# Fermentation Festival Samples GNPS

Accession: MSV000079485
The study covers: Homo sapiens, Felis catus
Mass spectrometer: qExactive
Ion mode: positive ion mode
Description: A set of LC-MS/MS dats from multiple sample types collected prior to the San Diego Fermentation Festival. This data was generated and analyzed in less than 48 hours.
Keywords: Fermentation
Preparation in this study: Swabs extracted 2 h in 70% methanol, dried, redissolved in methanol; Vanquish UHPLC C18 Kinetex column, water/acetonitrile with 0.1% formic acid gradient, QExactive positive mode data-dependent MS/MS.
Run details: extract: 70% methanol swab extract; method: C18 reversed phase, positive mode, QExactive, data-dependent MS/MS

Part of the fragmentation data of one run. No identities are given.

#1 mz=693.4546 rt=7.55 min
1) {693.4532, 100}
2) {505.3489, 39}
3) {211.0938, 23}
4) {437.2136, 20}
5) {227.1275, 10}
6) {483.3701, 5}
7) {189.1119, 4}
8) {249.1091, 4}
9) {125.0960, 3}
10) {193.0830, 1}

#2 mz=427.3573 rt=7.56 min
1) {427.3567, 100}
2) {381.3510, 67}
3) {125.0598, 60}
4) {159.1165, 33}
5) {409.3442, 33}
6) {147.1167, 32}
7) {145.1012, 31}
8) {109.1014, 29}
9) {143.0702, 28}
10) {123.1169, 24}

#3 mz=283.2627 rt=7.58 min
1) {219.2104, 100}
2) {135.1167, 91}
3) {121.1013, 80}
4) {149.1324, 77}
5) {107.0859, 49}
6) {237.2211, 49}
7) {109.1014, 47}
8) {163.1480, 43}
9) {123.1169, 42}
10) {111.1170, 36}

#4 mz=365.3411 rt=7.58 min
1) {245.2259, 100}
2) {109.1014, 69}
3) {133.1013, 61}
4) {263.2365, 59}
5) {121.1012, 59}
6) {111.1171, 52}
7) {147.1165, 50}
8) {175.1480, 44}
9) {119.0855, 41}
10) {161.1322, 40}

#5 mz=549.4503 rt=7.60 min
1) {261.2210, 100}
2) {135.1167, 91}
3) {109.1013, 76}
4) {121.1011, 76}
5) {107.0858, 58}
6) {147.1165, 48}
7) {149.1318, 45}
8) {119.0858, 45}
9) {133.1010, 44}
10) {123.1165, 41}

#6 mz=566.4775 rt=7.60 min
1) {261.2206, 100}
2) {121.1013, 79}
3) {135.1169, 77}
4) {109.1013, 61}
5) {495.4200, 46}
6) {513.4293, 44}
7) {149.1324, 38}
8) {147.1167, 35}
9) {133.1009, 34}
10) {107.0857, 33}

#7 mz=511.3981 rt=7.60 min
1) {125.0962, 100}
2) {189.1122, 42}
3) {109.1015, 27}
4) {227.1281, 17}
5) {511.4017, 15}
6) {107.0860, 14}
7) {171.1014, 13}
8) {153.0909, 8}
9) {135.0807, 4}
10) {123.1169, 4}

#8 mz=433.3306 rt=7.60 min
1) {179.1064, 100}
2) {161.0958, 19}
3) {133.1012, 16}
4) {107.0858, 11}
5) {135.1166, 11}
6) {109.1013, 6}
7) {197.1171, 5}
8) {121.0648, 4}
9) {123.1169, 4}
10) {121.1013, 3}

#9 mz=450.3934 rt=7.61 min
1) {179.1064, 100}
2) {109.1014, 55}
3) {137.1325, 40}
4) {123.1171, 32}
5) {279.2315, 21}
6) {133.1008, 19}
7) {107.0859, 18}
8) {161.0959, 14}
9) {135.1168, 13}
10) {121.1011, 5}

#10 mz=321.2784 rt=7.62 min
1) {109.1014, 100}
2) {123.1170, 72}
3) {137.1322, 29}
4) {121.1013, 27}
5) {135.1169, 24}
6) {261.2212, 23}
7) {243.2106, 23}
8) {133.1011, 21}
9) {107.0858, 19}
10) {173.1326, 19}

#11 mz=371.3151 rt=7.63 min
1) {129.0546, 100}
2) {111.0442, 84}
3) {101.0600, 58}
4) {147.0650, 41}

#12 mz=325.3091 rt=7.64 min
1) {149.1325, 100}
2) {135.1167, 95}
3) {139.1117, 74}
4) {153.1272, 69}
5) {121.1013, 64}
6) {163.1477, 62}
7) {125.0959, 61}
8) {107.0858, 57}
9) {109.1014, 56}
10) {167.1425, 53}

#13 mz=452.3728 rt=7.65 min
1) {155.1065, 100}
2) {109.1014, 67}
3) {263.2365, 16}
4) {245.2260, 11}
5) {113.0598, 10}
6) {129.0910, 8}
7) {121.1013, 7}
8) {173.1173, 6}
9) {161.1322, 6}
10) {101.0601, 6}

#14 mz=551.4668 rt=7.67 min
1) {119.0856, 100}
2) {121.1012, 82}
3) {109.1014, 78}
4) {133.1010, 71}
5) {107.0858, 61}
6) {135.1167, 57}
7) {277.2159, 54}
8) {145.1011, 52}
9) {159.1165, 43}
10) {147.1169, 42}

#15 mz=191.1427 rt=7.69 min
1) {123.0805, 100}
2) {173.1322, 27}
3) {131.0855, 21}
4) {121.1012, 19}
5) {133.1011, 17}
6) {135.0803, 15}
7) {191.1427, 15}
8) {109.0650, 13}
9) {109.1015, 10}
10) {105.0700, 7}

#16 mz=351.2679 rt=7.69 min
1) {119.0856, 100}
2) {161.0960, 93}
3) {133.1011, 78}
4) {109.1013, 73}
5) {121.1013, 69}
6) {105.0701, 68}
7) {145.1010, 62}
8) {107.0858, 61}
9) {157.1007, 57}
10) {131.0853, 48}

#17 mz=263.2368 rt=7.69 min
1) {263.2365, 100}
2) {245.2259, 86}
3) {109.1014, 53}
4) {133.1011, 30}
5) {123.1169, 29}
6) {121.1012, 29}
7) {161.1324, 28}
8) {147.1167, 25}
9) {119.0857, 23}
10) {135.1167, 22}

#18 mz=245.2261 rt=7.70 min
1) {245.2260, 100}
2) {161.1322, 35}
3) {133.1012, 33}
4) {147.1167, 26}
5) {119.0856, 22}
6) {175.1479, 21}
7) {121.1012, 21}
8) {163.1480, 19}
9) {149.1324, 15}
10) {107.0857, 14}

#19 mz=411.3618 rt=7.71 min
1) {393.3513, 100}
2) {411.3625, 93}
3) {109.1014, 34}
4) {157.1011, 34}
5) {159.1165, 26}
6) {147.1166, 22}
7) {135.1167, 22}
8) {253.1948, 20}
9) {211.1482, 20}
10) {149.1322, 19}

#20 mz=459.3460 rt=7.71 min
1) {179.1063, 100}
2) {133.1011, 18}
3) {161.0962, 18}
4) {135.1167, 13}
5) {107.0856, 10}
6) {121.0651, 4}
7) {197.1173, 3}
8) {109.1011, 3}
9) {347.1770, 3}
10) {109.0650, 3}

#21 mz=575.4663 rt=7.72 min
1) {109.1014, 100}
2) {123.1169, 57}
3) {279.2314, 19}
4) {137.1324, 15}
5) {121.1012, 12}
6) {135.1167, 9}
7) {147.1166, 9}
8) {173.1323, 9}
9) {107.0858, 9}
10) {161.1323, 9}

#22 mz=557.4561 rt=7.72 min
1) {109.1014, 100}
2) {123.1169, 55}
3) {279.2316, 20}
4) {121.1013, 15}
5) {137.1324, 15}
6) {147.1166, 13}
7) {161.1322, 13}
8) {135.1166, 13}
9) {557.4547, 12}
10) {133.1011, 12}

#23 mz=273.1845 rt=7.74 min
1) {217.1220, 100}
2) {273.1852, 51}
3) {135.0804, 27}
4) {175.1117, 13}
5) {109.0650, 10}
6) {157.1009, 7}
7) {174.1039, 7}
8) {171.1168, 7}
9) {173.0953, 4}
10) {199.1118, 4}

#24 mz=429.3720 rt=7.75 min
1) {429.3718, 100}
2) {411.3611, 26}
3) {393.3506, 13}
4) {175.1113, 11}
5) {159.1165, 6}
6) {109.1013, 6}
7) {157.1009, 4}
8) {253.1943, 4}
9) {135.1166, 4}
10) {147.1164, 4}

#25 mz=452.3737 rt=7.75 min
1) {109.1014, 100}
2) {230.0994, 30}
3) {151.0750, 22}
4) {207.1376, 12}
5) {149.0597, 7}
6) {189.1276, 4}
7) {163.1120, 4}
8) {269.2470, 4}
9) {244.1150, 4}
10) {434.2861, 3}

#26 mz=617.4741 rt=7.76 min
1) {617.4769, 100}
2) {335.2187, 30}
3) {319.2237, 16}
4) {177.0545, 7}
5) {333.1666, 3}
6) {599.4610, 3}
7) {317.2079, 3}
8) {464.5180, 2}
9) {126.1145, 2}
10) {121.1010, 2}

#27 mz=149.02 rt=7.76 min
1) {149.0232, 100}
2) {105.0338, 42}
3) {121.0285, 17}
4) {131.0493, 5}
5) {121.1014, 3}
6) {107.0858, 1}
7) {131.0858, 1}
8) {105.0704, 1}

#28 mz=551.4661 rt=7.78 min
1) {217.1948, 100}
2) {135.1167, 94}
3) {119.0857, 77}
4) {121.1012, 77}
5) {235.2053, 72}
6) {109.1014, 59}
7) {133.1011, 57}
8) {161.1322, 55}
9) {175.1479, 47}
10) {107.0858, 46}

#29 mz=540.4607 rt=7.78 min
1) {138.0912, 100}
2) {156.1018, 77}
3) {522.4504, 57}
4) {540.4620, 38}
5) {174.1124, 30}
6) {126.0914, 22}
7) {139.0754, 18}
8) {110.0968, 13}
9) {121.0648, 10}
10) {120.0809, 10}

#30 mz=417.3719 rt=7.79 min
1) {417.3724, 100}
2) {109.1013, 98}
3) {123.1167, 62}
4) {121.1012, 50}
5) {137.1322, 49}
6) {149.1320, 44}
7) {135.1171, 43}
8) {163.1479, 37}
9) {107.0857, 27}
10) {151.1480, 23}

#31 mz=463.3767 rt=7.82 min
1) {139.0753, 100}
2) {127.0755, 64}
3) {417.3722, 35}
4) {347.3295, 30}
5) {445.3663, 25}
6) {109.1013, 23}
7) {177.0909, 17}
8) {427.3546, 17}
9) {123.0808, 17}
10) {123.1171, 10}

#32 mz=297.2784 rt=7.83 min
1) {135.1168, 100}
2) {121.1013, 84}
3) {149.1323, 69}
4) {247.2415, 69}
5) {109.1014, 50}
6) {107.0858, 49}
7) {163.1479, 40}
8) {111.1170, 39}
9) {265.2519, 33}
10) {177.1633, 28}

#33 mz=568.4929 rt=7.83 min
1) {119.0857, 100}
2) {109.1014, 98}
3) {121.1012, 95}
4) {135.1167, 84}
5) {145.1010, 80}
6) {133.1011, 79}
7) {515.4448, 73}
8) {263.2366, 68}
9) {123.1169, 62}
10) {497.4351, 62}

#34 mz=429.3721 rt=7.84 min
1) {429.3722, 100}
2) {411.3620, 29}
3) {393.3516, 17}
4) {175.1117, 11}
5) {109.1015, 7}
6) {157.1011, 7}
7) {159.1169, 6}
8) {121.1014, 6}
9) {145.1013, 6}
10) {133.1008, 5}

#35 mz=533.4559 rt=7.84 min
1) {109.1014, 100}
2) {121.1013, 88}
3) {135.1168, 83}
4) {123.1169, 71}
5) {133.1012, 50}
6) {107.0858, 49}
7) {161.1324, 49}
8) {147.1167, 46}
9) {149.1322, 42}
10) {263.2363, 42}

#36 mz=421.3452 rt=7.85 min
1) {217.1584, 100}
2) {173.1323, 27}
3) {175.1479, 13}
4) {191.1791, 9}
5) {121.1013, 9}
6) {159.1166, 8}
7) {109.1015, 7}
8) {199.1483, 5}
9) {421.3469, 5}
10) {133.1013, 5}

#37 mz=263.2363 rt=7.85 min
1) {263.2366, 100}
2) {245.2257, 78}
3) {109.1014, 64}
4) {123.1169, 34}
5) {161.1321, 28}
6) {133.1011, 25}
7) {121.1013, 24}
8) {147.1167, 24}
9) {135.1168, 21}
10) {175.1476, 21}

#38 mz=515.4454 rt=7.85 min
1) {109.1014, 100}
2) {121.1014, 84}
3) {135.1168, 74}
4) {497.4327, 63}
5) {123.1169, 59}
6) {107.0858, 56}
7) {149.1322, 47}
8) {133.1011, 45}
9) {515.4457, 44}
10) {147.1165, 43}

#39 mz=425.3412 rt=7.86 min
1) {425.3395, 100}
2) {171.0802, 22}
3) {109.1013, 15}
4) {123.1165, 12}
5) {135.1169, 9}
6) {121.0649, 9}
7) {107.0856, 9}
8) {121.1013, 8}
9) {159.0800, 8}
10) {173.0957, 7}

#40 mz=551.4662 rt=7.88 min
1) {109.1014, 100}
2) {121.1013, 96}
3) {135.1168, 88}
4) {123.1169, 67}
5) {133.1012, 49}
6) {147.1166, 46}
7) {119.0856, 46}
8) {161.1323, 43}
9) {107.0858, 43}
10) {263.2365, 42}

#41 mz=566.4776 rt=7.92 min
1) {251.2002, 100}
2) {109.1014, 49}
3) {233.1894, 33}
4) {513.4299, 33}
5) {123.1169, 32}
6) {121.1013, 28}
7) {263.2368, 27}
8) {495.4189, 25}
9) {531.4412, 23}
10) {269.2107, 21}

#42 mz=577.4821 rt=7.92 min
1) {109.1014, 100}
2) {123.1169, 56}
3) {121.1013, 21}
4) {133.1012, 17}
5) {147.1166, 16}
6) {135.1168, 16}
7) {279.2313, 15}
8) {161.1322, 15}
9) {137.1324, 15}
10) {245.2259, 14}

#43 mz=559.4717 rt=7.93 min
1) {109.1014, 100}
2) {123.1168, 55}
3) {121.1012, 24}
4) {147.1165, 23}
5) {135.1166, 22}
6) {133.1011, 22}
7) {149.1322, 21}
8) {245.2259, 21}
9) {161.1322, 20}
10) {137.1323, 18}

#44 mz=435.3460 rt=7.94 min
1) {179.1064, 100}
2) {161.0958, 29}
3) {133.1011, 23}
4) {107.0858, 16}
5) {135.1167, 10}
6) {121.0648, 6}
7) {197.1169, 5}
8) {105.0701, 3}
9) {151.1115, 2}

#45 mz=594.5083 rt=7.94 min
1) {109.1014, 100}
2) {123.1169, 57}
3) {279.2314, 29}
4) {245.2257, 22}
5) {137.1324, 20}
6) {133.1011, 18}
7) {263.2364, 17}
8) {147.1165, 17}
9) {121.1012, 17}
10) {135.1166, 16}

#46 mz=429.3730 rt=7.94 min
1) {411.3614, 100}
2) {393.3511, 62}
3) {127.0754, 60}
4) {429.3709, 35}
5) {109.1015, 35}
6) {175.1115, 28}
7) {157.1012, 24}
8) {147.1166, 23}
9) {253.1949, 23}
10) {128.0785, 21}

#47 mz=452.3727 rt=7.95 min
1) {179.1064, 100}
2) {161.0959, 18}
3) {133.1011, 12}
4) {107.0857, 9}
5) {135.1167, 7}
6) {197.1169, 6}
7) {121.0649, 3}

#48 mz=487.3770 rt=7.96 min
1) {137.0595, 100}
2) {163.0751, 36}
3) {177.0907, 11}
4) {131.0491, 9}
5) {107.0859, 6}
6) {259.1296, 3}
7) {317.2473, 3}
8) {145.0653, 2}
9) {109.1012, 2}

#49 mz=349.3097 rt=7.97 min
1) {109.1014, 100}
2) {123.1168, 66}
3) {137.1325, 32}
4) {279.2320, 30}
5) {261.2210, 29}
6) {243.2103, 29}
7) {121.1012, 27}
8) {135.1166, 20}
9) {149.1322, 17}
10) {161.1321, 16}

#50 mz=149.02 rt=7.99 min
1) {149.0232, 100}
2) {105.0337, 37}
3) {121.0286, 14}
4) {121.1014, 3}
5) {131.0491, 3}
6) {111.0440, 1}
7) {103.0545, 1}

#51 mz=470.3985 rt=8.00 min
1) {411.3616, 100}
2) {429.3726, 38}
3) {393.3503, 29}
4) {357.3149, 26}
5) {175.1115, 25}
6) {271.2047, 21}
7) {109.1015, 20}
8) {217.1584, 19}
9) {159.1168, 15}
10) {229.1588, 14}

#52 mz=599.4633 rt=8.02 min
1) {599.4654, 100}
2) {319.2234, 53}
3) {321.2391, 30}
4) {317.1727, 22}
5) {581.4565, 11}
6) {301.2135, 3}
7) {317.2047, 3}
8) {230.2322, 2}
9) {147.9945, 2}
10) {145.1016, 2}

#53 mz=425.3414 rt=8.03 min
1) {425.3390, 100}
2) {189.1637, 22}
3) {109.1014, 22}
4) {135.1165, 17}
5) {407.3696, 14}
6) {121.1010, 14}
7) {163.1479, 14}
8) {191.1786, 13}
9) {147.1163, 13}
10) {123.1166, 12}

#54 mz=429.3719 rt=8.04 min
1) {411.3618, 100}
2) {175.1117, 63}
3) {393.3510, 50}
4) {159.1164, 48}
5) {429.3723, 36}
6) {185.1328, 30}
7) {109.1016, 30}
8) {229.1572, 29}
9) {135.1173, 29}
10) {147.1162, 29}

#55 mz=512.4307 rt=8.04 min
1) {193.1221, 100}
2) {175.1116, 100}
3) {133.1011, 66}
4) {211.1327, 58}
5) {101.0601, 57}
6) {113.0599, 56}
7) {129.0546, 31}
8) {147.1167, 30}
9) {151.1116, 23}
10) {165.1272, 19}

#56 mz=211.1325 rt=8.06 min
1) {133.1013, 100}
2) {137.0959, 92}
3) {113.0599, 79}
4) {175.1116, 68}
5) {155.1060, 53}
6) {101.0601, 48}
7) {193.1219, 43}
8) {193.1586, 37}
9) {147.1168, 34}
10) {105.0702, 29}

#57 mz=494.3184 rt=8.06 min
1) {365.1671, 100}
2) {309.1046, 89}
3) {253.0419, 39}
4) {421.2294, 6}

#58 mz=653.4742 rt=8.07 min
1) {282.2786, 100}
2) {317.2073, 80}
3) {306.2792, 79}
4) {166.9549, 20}
5) {355.2290, 19}
6) {299.1643, 18}
7) {318.2109, 18}
8) {151.9758, 16}
9) {188.0671, 16}

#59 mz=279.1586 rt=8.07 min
1) {149.0232, 100}
2) {167.0337, 67}
3) {109.1014, 27}
4) {123.1170, 15}
5) {279.1588, 13}
6) {123.0441, 12}
7) {137.1326, 7}
8) {105.0337, 5}
9) {107.0859, 4}
10) {121.1011, 4}

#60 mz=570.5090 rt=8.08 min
1) {262.2524, 100}
2) {280.2631, 80}
3) {298.2735, 37}
4) {552.4968, 26}
5) {534.4873, 17}
6) {263.2366, 16}
7) {133.1013, 13}
8) {245.2261, 12}
9) {121.1014, 11}
10) {250.2525, 11}
